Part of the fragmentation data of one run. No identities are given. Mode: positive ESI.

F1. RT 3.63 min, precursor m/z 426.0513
"Product m/z","Int. [%]"
"194.9739","4"
"217.9894","4"
"223.9765","30"
"237.9559","28"
"241.9868","11"
"246.9929","88"
"265.0042","9"
"314.9956","8"
"316.0023","6"
"334.0134","5"
"343.9981","100"
"362.0113","3"
"385.0264","12"
"403.0363","6"

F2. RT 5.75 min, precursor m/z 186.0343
"Product m/z","Int. [%]"
"72.0812","5"
"98.0966","3"
"115.1232","5"
"121.0079","12"
"139.0184","7"
"145.0079","3"
"163.0184","100"
"169.1697","2"
"181.0290","49"
"186.0340","4"

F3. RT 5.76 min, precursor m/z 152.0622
"Product m/z","Int. [%]"
"78.9990","7"
"88.0044","100"
"97.0097","37"
"100.0143","7"
"111.0204","12"
"115.9641","24"
"116.9722","3"
"133.9747","15"
"138.9802","10"
"152.0624","66"

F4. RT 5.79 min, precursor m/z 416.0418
"Product m/z","Int. [%]"
"90.0455","3"
"132.9577","5"
"171.0788","4"
"191.9711","4"
"199.0737","4"
"288.0320","12"
"312.8433","4"
"313.0380","17"
"315.0182","8"
"332.0203","12"
"357.0282","100"
"374.0313","29"
"381.1673","4"
"416.0416","30"

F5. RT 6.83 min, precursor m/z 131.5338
"Product m/z","Int. [%]"
"78.9990","4"
"79.0182","3"
"87.0043","5"
"88.0044","100"
"97.0097","41"
"99.0134","2"
"111.0203","5"
"113.9639","5"
"115.9641","28"
"116.9721","4"

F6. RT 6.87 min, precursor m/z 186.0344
"Product m/z","Int. [%]"
"98.0963","2"
"115.1230","3"
"121.0080","10"
"139.0184","8"
"145.0076","2"
"163.0183","100"
"181.0289","47"
"186.0345","5"

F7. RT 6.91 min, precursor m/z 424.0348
"Product m/z","Int. [%]"
"194.9737","22"
"217.9901","46"
"222.1622","8"
"237.9557","8"
"320.3424","8"
"323.9735","11"
"340.9730","17"
"341.9819","59"
"349.2917","8"
"359.9929","95"
"378.0035","100"
"383.0103","24"
"401.0208","49"
"401.1448","8"

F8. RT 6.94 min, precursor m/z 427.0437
"Product m/z","Int. [%]"
"222.9534","13"
"249.1299","6"
"274.9846","7"
"314.9831","9"
"316.9958","100"
"335.0065","38"
"341.7868","6"
"344.9940","7"
"363.0015","20"
"363.0424","9"
"376.0063","9"
"381.0129","38"
"386.0178","60"
"404.0279","38"

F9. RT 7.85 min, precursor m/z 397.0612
"Product m/z","Int. [%]"
"120.0572","33"
"190.0072","4"
"192.9949","13"
"220.9904","6"
"233.9977","35"
"236.9601","4"
"236.9848","100"
"248.9841","4"
"252.0075","3"
"254.9951","18"
"268.0534","3"
"314.0226","13"
"356.0352","12"
"363.6543","3"

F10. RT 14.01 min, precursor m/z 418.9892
"Product m/z","Int. [%]"
"90.9768","10"
"104.9924","100"
"172.9799","11"
"186.9956","52"
"254.9832","7"
"268.9995","8"

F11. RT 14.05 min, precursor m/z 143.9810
"Product m/z","Int. [%]"
"60.0450","2"
"61.9283","17"
"70.0129","6"
"79.0181","13"
"88.0234","3"
"102.9544","24"
"120.9650","100"
"143.9809","12"

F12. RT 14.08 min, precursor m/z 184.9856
"Product m/z","Int. [%]"
"61.9283","5"
"74.9378","2"
"98.9613","3"
"102.9544","19"
"114.9564","16"
"115.9642","10"
"116.9720","11"
"117.9798","19"
"120.9650","100"
"132.9668","5"
"139.9879","3"
"143.9810","48"
"161.9697","6"

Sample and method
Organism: Gordonibacter urolithinfaciens
Acquired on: Q Exactive
Preparation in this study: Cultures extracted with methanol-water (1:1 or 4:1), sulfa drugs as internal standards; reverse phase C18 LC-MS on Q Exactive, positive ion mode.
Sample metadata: material: bacterial culture; method: reverse phase C18, positive mode, Q Exactive; medium: PBS 1x enriched with chemical compounds; extract: methanol-water 4:1; setting: anaerobic; time: 120 h
Dataset: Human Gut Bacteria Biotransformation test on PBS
